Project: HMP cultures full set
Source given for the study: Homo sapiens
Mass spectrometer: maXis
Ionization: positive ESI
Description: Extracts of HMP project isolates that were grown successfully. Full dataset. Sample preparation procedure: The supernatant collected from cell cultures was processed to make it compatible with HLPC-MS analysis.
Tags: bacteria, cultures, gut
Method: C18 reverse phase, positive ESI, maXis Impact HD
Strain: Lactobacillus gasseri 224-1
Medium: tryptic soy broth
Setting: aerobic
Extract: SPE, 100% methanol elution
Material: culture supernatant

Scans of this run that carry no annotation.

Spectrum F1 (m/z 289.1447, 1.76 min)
strong (>30%): 84.039 106.044 120.075 130.058 157.091 159.087 245.126 257.142
medium (5-30%): 84.074 86.091 115.077 126.050 140.069 142.064 146.055 156.071 163.116 170.058 199.071 199.120 211.072 212.134 217.077 217.130 218.154 225.134 226.152 234.138

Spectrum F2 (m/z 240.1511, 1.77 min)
strong (>30%): 86.089 110.064
medium (5-30%): 75.996 76.033 84.069 95.051 102.048 103.050 112.952 116.060 126.087 128.082 142.058 156.071 166.060 170.047 175.025 192.032 194.080 197.117 205.143 207.159 221.126 223.153 233.167 234.120 235.005 235.113

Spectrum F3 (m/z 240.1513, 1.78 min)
strong (>30%): 86.090 110.065 166.059
medium (5-30%): 85.019 86.067 87.095 93.041 95.044 113.981 118.034 118.058 120.074 121.054 121.077 122.002 122.030 126.046 127.033 157.072 179.129 194.036 197.129 204.135 216.077 218.070 218.133 225.111 233.097

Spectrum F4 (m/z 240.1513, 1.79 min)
strong (>30%): 86.088 110.065 166.058
medium (5-30%): 83.034 84.040 84.075 111.087 113.053 116.045 116.069 130.046 130.088 138.057 150.984 156.090 166.084 167.064 167.105 173.021 178.125 190.072 191.133 195.146 207.161 221.128 223.138 225.097 235.114

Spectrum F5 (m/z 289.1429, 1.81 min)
strong (>30%): 106.044 130.060 159.088 257.143
medium (5-30%): 84.039 86.089 88.031 96.078 98.053 101.062 116.065 120.075 126.064 143.114 158.099 170.059 171.091 212.106 212.136 217.081 217.130 226.153 227.106 234.142 235.115 236.133 243.116 245.128

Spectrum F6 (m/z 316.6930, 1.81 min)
strong (>30%): 84.073 120.074 244.164 286.164 300.169
medium (5-30%): 84.036 86.089 103.048 119.044 125.064 129.094 130.082 136.069 147.109 148.060 153.100 159.111 171.096 181.093 187.104 199.115 226.151 227.114 233.161 245.167 255.112 264.138 283.110

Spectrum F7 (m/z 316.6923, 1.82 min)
strong (>30%): 84.072 120.075 244.162 286.166 300.170
medium (5-30%): 86.088 101.103 102.053 125.065 129.096 130.042 130.057 130.082 136.073 142.079 147.111 153.096 171.096 181.093 187.099 199.114 227.111 244.129 245.167 255.108 264.134 283.102 300.136

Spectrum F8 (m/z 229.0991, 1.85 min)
strong (>30%): 125.065 181.094 229.100
medium (5-30%): 153.098 182.098
weak (<5%): 84.035 104.046 105.050 126.073 153.062 154.099 168.061 176.047 201.102 212.036

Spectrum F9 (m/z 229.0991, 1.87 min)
strong (>30%): 125.065 181.094 229.100
medium (5-30%): 153.097 182.097
weak (<5%): 84.039 104.046 126.069 153.063 154.099

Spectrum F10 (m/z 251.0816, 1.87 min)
strong (>30%): 110.064 251.079
medium (5-30%): 81.039 84.038 103.041 104.045 112.087 113.030 116.065 120.076 121.064 121.077 122.091 130.082 132.095 136.073 136.985 155.073 156.073 175.115 186.098 187.119 210.056 225.138 229.110 234.082 234.112 235.122

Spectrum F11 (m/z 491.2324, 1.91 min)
strong (>30%): 116.065 120.075 263.137
medium (5-30%): 130.047 147.074 217.132 244.128 245.128 264.143 341.183 488.250 489.255
weak (<5%): 84.035 117.069 121.080 181.096 189.137 217.106 218.138 227.107 229.110 246.129 263.180 265.113 342.183 407.159 455.192 473.196

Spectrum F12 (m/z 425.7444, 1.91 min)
strong (>30%): 86.088 116.064 131.114 242.149 425.742
medium (5-30%): 84.075 87.093 102.059 110.060 129.097 166.060 195.055 197.085 203.105 217.119 226.117 229.098 244.128 251.157 253.130 340.132 341.153 342.196 345.704 355.173 360.196 369.198 423.182

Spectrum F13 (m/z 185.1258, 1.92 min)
strong (>30%): 86.089 185.125
medium (5-30%): 112.107 140.103 157.129
weak (<5%): 87.093 91.048 91.929 98.091 113.024 113.110 114.085 114.953 125.082 127.013 128.049 134.993 143.049 151.021 152.034 158.134 160.007 160.963 161.040 162.095 162.955 168.081 170.045

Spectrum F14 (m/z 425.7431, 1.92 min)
strong (>30%): 86.090 116.065 425.746
medium (5-30%): 83.053 84.038 84.074 99.080 110.066 120.075 129.097 147.069 166.054 225.124 226.122 235.116 242.152 244.134 253.126 263.145 265.145 300.127 339.210 350.691 360.691 369.202 389.169 407.179 408.223

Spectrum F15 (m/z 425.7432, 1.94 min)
strong (>30%): 86.089 116.065 425.744
medium (5-30%): 84.036 110.069 111.067 120.074 129.098 130.059 131.114 153.102 165.099 181.097 203.099 217.115 226.122 235.117 244.134 253.129 345.700 354.213 360.689 366.227 368.211 369.201 389.145 389.174 409.221

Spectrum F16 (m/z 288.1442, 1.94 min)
strong (>30%): 84.036 86.090 116.064 120.075 143.113
medium (5-30%): 84.953 95.054 102.048 106.044 107.047 111.062 117.071 122.083 129.101 144.076 183.097 188.066 202.115 217.133 228.094 238.119 243.175 245.125 253.129 257.130 259.089 269.082 277.103

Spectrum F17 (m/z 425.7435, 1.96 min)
strong (>30%): 86.090 110.065 116.064 129.095 369.199 425.744
medium (5-30%): 84.075 87.093 88.031 120.074 131.108 138.057 156.068 184.105 203.100 226.114 235.118 242.152 253.122 263.144 350.691 360.199 360.687 361.186 368.211 369.701 389.171 424.157

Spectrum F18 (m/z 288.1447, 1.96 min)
strong (>30%): 84.034 116.065 120.075 143.116 245.125
medium (5-30%): 84.954 88.033 110.064 115.083 144.118 156.076 158.009 172.064 172.108 175.123 182.027 182.078 185.127 189.070 199.068 200.103 207.072 218.134 230.156 241.049 246.117 268.106 282.116

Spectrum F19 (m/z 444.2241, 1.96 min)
strong (>30%): 102.048 130.044 147.074 259.117 444.226
medium (5-30%): 84.037 84.074 101.061 104.048 110.063 123.088 130.065 131.077 132.078 136.076 147.104 157.126 159.083 213.160 215.150 217.118 249.183 253.099 260.143 261.124 271.136 291.112 344.181

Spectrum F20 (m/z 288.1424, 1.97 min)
strong (>30%): 84.037 106.042 116.064 120.072
medium (5-30%): 82.045 84.071 86.088 101.064 102.046 110.070 117.068 118.068 143.112 158.098 159.113 171.070 176.020 180.083 185.121 187.001 189.102 196.131 199.062 203.876 208.102 216.099 226.154 245.125

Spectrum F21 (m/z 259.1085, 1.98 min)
strong (>30%): 259.109
medium (5-30%): 84.071 116.061 129.095 186.116
weak (<5%): 85.075 86.088 112.079 120.072 124.010 125.097 130.080 135.110 136.067 151.068 155.078 170.051 186.137 190.110 195.104 196.140 219.109 223.102 226.077 227.094 230.155 235.098 241.151

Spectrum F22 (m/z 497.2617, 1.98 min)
strong (>30%): 230.107 259.109 263.132
medium (5-30%): 116.062 120.073 127.078 155.074 231.108 240.166 260.109 268.160 497.262
weak (<5%): 86.085 133.054 136.069 147.105 183.142 186.121 201.116 213.081 214.104 232.108 244.125 264.139 343.189 365.212 381.143 494.229

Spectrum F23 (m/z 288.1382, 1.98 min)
strong (>30%): 106.042 116.063 120.072 143.114 217.124 245.124
medium (5-30%): 84.034 84.949 110.065 115.080 121.065 128.099 129.094 131.042 156.071 156.138 165.036 172.096 184.899 199.051 212.132 228.120 230.041 231.104 250.045 256.204 269.265 286.117

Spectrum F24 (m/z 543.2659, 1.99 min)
strong (>30%): 373.163
medium (5-30%): 84.074 120.078 159.086 168.055 209.084 214.092 214.113 226.111 235.110 243.130 244.123 245.124 258.098 263.131 285.114 297.189 307.111 356.137 358.059 361.163 374.168 425.199 425.732 426.236 456.213 498.482 543.271

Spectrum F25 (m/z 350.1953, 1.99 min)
strong (>30%): 110.062 350.196
medium (5-30%): 84.035 116.061 120.068 125.058 129.096 130.060 138.043 139.057 143.108 155.086 156.073 156.091 167.088 182.085 191.072 201.105 205.095 213.113 232.998 253.147 260.165 273.067 289.120 305.054 305.095 315.152

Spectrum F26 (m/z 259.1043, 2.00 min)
strong (>30%): 259.106
medium (5-30%): 86.086 116.063 120.072
weak (<5%): 75.045 84.032 84.067 87.090 112.081 130.039 132.067 136.060 154.064 155.072 155.111 157.065 166.017 170.053 175.108 187.114 207.108 209.077 213.118 214.780 219.123 225.091 225.121 246.088

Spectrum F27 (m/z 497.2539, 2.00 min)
strong (>30%): 230.103 259.105
medium (5-30%): 116.060 120.070 127.076 155.071 231.105 240.161 260.110 263.128 264.129 268.152 497.252
weak (<5%): 86.087 121.072 128.080 133.046 156.075 197.117 213.074 229.153 241.166 245.106 269.144 337.210 343.184 365.200 380.179

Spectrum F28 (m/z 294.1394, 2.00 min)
strong (>30%): 120.070 175.109 270.118 272.160
medium (5-30%): 84.035 86.084 108.035 110.061 112.078 116.063 129.091 130.060 131.056 132.066 133.089 147.105 153.055 158.089 159.084 169.068 170.052 186.026 217.136 225.091 239.078 254.152 270.094 271.120

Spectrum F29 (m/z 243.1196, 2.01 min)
strong (>30%): 86.084 197.116 225.110
medium (5-30%): 84.033 130.038 198.117 217.118 226.112 243.119
weak (<5%): 87.087 96.033 102.043 113.059 120.072 129.051 132.087 141.055 141.096 158.086 167.107 173.102 181.097 193.785 197.063 222.079 225.147 227.121 229.093

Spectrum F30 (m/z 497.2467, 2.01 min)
strong (>30%): 230.100
medium (5-30%): 120.069 127.074 155.070 231.100 259.099 263.123 497.247
weak (<5%): 86.084 116.060 117.057 133.049 156.070 213.071 229.143 240.158 250.141 260.099 264.126 268.148 343.180 365.204

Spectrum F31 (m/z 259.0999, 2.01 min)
strong (>30%): 120.071 259.101
medium (5-30%): 84.033 84.065 86.084 91.039 103.046 107.037 110.059 116.055 118.054 126.069 131.047 136.066 139.112 154.061 156.021 156.080 159.064 167.051 172.032 176.060 179.122 196.103 207.104 211.085 219.089 235.044

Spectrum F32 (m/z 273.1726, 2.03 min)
strong (>30%): 273.174
medium (5-30%): 86.081 99.065 100.034 112.069 116.057 130.085 141.063 158.078 175.106 210.145 214.134 255.167 256.147
weak (<5%): 84.069 108.067 115.071 118.050 120.057 122.024 133.092 145.045 149.996 169.016 178.123 203.003 210.086 254.107

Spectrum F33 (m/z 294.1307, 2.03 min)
strong (>30%): 86.084 120.062 130.051 132.066 136.060 159.078 175.103 187.066 225.084 270.107 272.152 288.115
medium (5-30%): 84.032 84.068 85.016 91.040 102.043 110.056 115.043 133.046 133.068 142.053 157.044 186.109 244.145 255.126 270.073 271.132

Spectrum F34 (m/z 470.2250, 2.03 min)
strong (>30%): 181.117 244.111
medium (5-30%): 84.031 86.083 123.077 130.035 147.064 151.074 153.128 187.089 199.074 209.108 227.069 230.099 242.129 245.113
weak (<5%): 86.047 124.085 128.057 163.108 189.076 228.074 229.144 395.159 450.198 452.207 467.145 468.141

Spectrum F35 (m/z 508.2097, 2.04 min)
strong (>30%): 508.210
medium (5-30%): 86.082 110.056 227.092 391.177 419.169
weak (<5%): 83.046 84.031 111.058 116.056 120.067 138.050 141.085 156.059 166.046 209.084 218.070 228.096 245.120 263.116 314.144 329.158 392.179 420.171 437.175 490.203 491.201 506.238

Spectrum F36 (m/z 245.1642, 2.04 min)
strong (>30%): 86.082
medium (5-30%): 84.029 120.064 130.034 217.118 245.164
weak (<5%): 81.017 84.066 85.052 86.047 87.088 131.035 132.087 152.022 155.060 156.078 172.094 173.993 181.083 191.097 194.960 198.116 200.086 204.906 226.103 228.095 234.916 234.999

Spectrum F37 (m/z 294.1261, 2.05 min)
strong (>30%): 86.082 102.040 130.048 132.065 159.076 175.100 221.099 270.098 272.145
medium (5-30%): 83.042 84.029 95.048 112.072 123.982 129.086 130.080 136.061 148.031 157.059 158.074 170.044 176.108 185.086 187.073 213.097 225.082 229.127 271.120

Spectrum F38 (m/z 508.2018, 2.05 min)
strong (>30%): 508.201
medium (5-30%): 110.054 227.090 391.170 419.163
weak (<5%): 83.046 86.081 111.058 116.052 138.047 166.039 181.087 209.079 228.093 229.094 234.095 237.073 254.127 263.112 314.135 340.164 392.169 420.165 437.171 438.174 490.191 491.189 505.192

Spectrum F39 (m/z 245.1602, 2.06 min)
strong (>30%): 84.028 86.080 130.033 217.110
medium (5-30%): 81.019 85.030 99.044 114.058 116.045 120.060 121.066 126.069 128.085 131.033 154.056 157.045 157.081 160.058 172.092 183.129 201.128 213.110 227.081 227.110 228.081 237.120 241.930 245.162

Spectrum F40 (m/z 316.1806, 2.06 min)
strong (>30%): 102.075 173.109 316.181
medium (5-30%): 84.064 86.081 115.026 123.099 128.088 130.032 130.075 136.056 142.066 147.093 148.041 153.045 184.149 201.102 222.098 253.137
weak (<5%): 102.037 104.037 119.057 129.082 156.056 203.097 265.130 295.080 314.168

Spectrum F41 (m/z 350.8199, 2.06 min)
strong (>30%): 86.081 110.053 116.055 129.083 213.098 315.121 328.093
medium (5-30%): 84.028 84.066 101.054 117.049 130.092 132.039 136.059 155.073 166.041 166.064 175.098 185.109 197.249 219.089 221.080 222.089 253.129 266.105 294.170 307.089 349.162

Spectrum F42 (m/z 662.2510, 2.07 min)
strong (>30%): 244.100 249.069 278.094 306.084 660.246 662.250
medium (5-30%): 84.029 86.080 110.052 130.032 133.040 141.045 147.057 171.092 176.060 216.071 221.078 244.064 245.101 259.061 279.097 307.086 391.101 391.161 419.155 420.158 490.158 513.211

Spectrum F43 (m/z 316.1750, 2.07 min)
strong (>30%): 86.079 102.073 173.106 201.098 316.177
medium (5-30%): 84.064 110.053 120.061 123.097 128.044 128.085 130.043 142.066 148.039 149.039 156.051 173.080 176.064 205.097 222.997 233.100 244.137 249.059 253.140 254.075 264.037 275.113 301.118

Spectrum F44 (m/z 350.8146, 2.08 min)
strong (>30%): 84.027 84.062 86.079 110.053 129.082 155.073 213.096 259.100 266.090
medium (5-30%): 83.043 101.053 116.049 120.034 120.060 136.054 138.036 157.077 180.046 181.076 185.080 198.077 235.087 258.078 287.012 315.118 319.090 328.103 342.090

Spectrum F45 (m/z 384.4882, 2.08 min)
strong (>30%): 110.051 217.087 266.090 286.139 315.110 363.130
medium (5-30%): 84.026 86.078 101.050 138.045 155.069 169.110 183.123 186.096 197.102 199.078 207.094 211.116 235.088 249.064 259.101 270.784 296.120 301.117 314.131 364.138 372.813 378.822

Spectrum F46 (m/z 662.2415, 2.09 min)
strong (>30%): 244.095 278.087 306.079 660.232 662.240
medium (5-30%): 86.077 130.030 133.040 147.052 148.034 176.055 221.073 244.060 249.064 260.082 276.081 279.089 307.080 373.149 374.071 391.094 391.160 419.150 420.153 513.205
weak (<5%): 110.051 129.081 141.044

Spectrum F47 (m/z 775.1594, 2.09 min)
strong (>30%): 677.191 775.159
medium (5-30%): 104.032 153.042 171.054 181.033 188.048 199.042 229.088 231.070 233.061 238.053 254.079 256.058 264.067 272.088 282.073 300.078 328.188 330.068 383.102 393.093 417.150 431.106 560.124 658.096 659.098 678.191

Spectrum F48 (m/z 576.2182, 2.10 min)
strong (>30%): 110.049 217.087 266.085 314.125 576.216
medium (5-30%): 84.024 101.049 120.058 155.066 166.033 207.091 213.090 216.087 226.085 235.083 245.091 249.060 315.127 331.114 363.127 405.663 419.661 420.162 428.153 468.176 468.681 500.162 573.229

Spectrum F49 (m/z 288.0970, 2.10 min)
strong (>30%): 130.042
medium (5-30%): 84.025 86.077 106.029 120.058 128.082 131.046 171.084 217.048
weak (<5%): 82.045 87.037 88.019 110.047 115.064 117.034 126.031 129.079 132.059 136.058 158.065 171.045 175.081 185.039 195.081 217.086 217.105 228.070 245.093

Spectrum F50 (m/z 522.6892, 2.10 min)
strong (>30%): 86.077 129.078 332.097
medium (5-30%): 84.025 84.061 102.034 116.048 120.058 130.027 131.094 148.036 157.070 185.064 222.089 225.087 235.057 239.111 240.097 242.113 263.097 333.101 356.136 391.668 405.668 472.173 473.175 513.688 522.688

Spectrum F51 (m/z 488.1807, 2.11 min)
strong (>30%): 120.058 217.100 244.093 245.093 341.131 488.179
medium (5-30%): 98.038 116.050 129.079 130.025 147.050 169.068 173.064 212.099 216.091 218.101 228.101 246.095 291.129 311.154 312.159 314.125 321.135 339.137 342.137 406.173 436.191 486.193
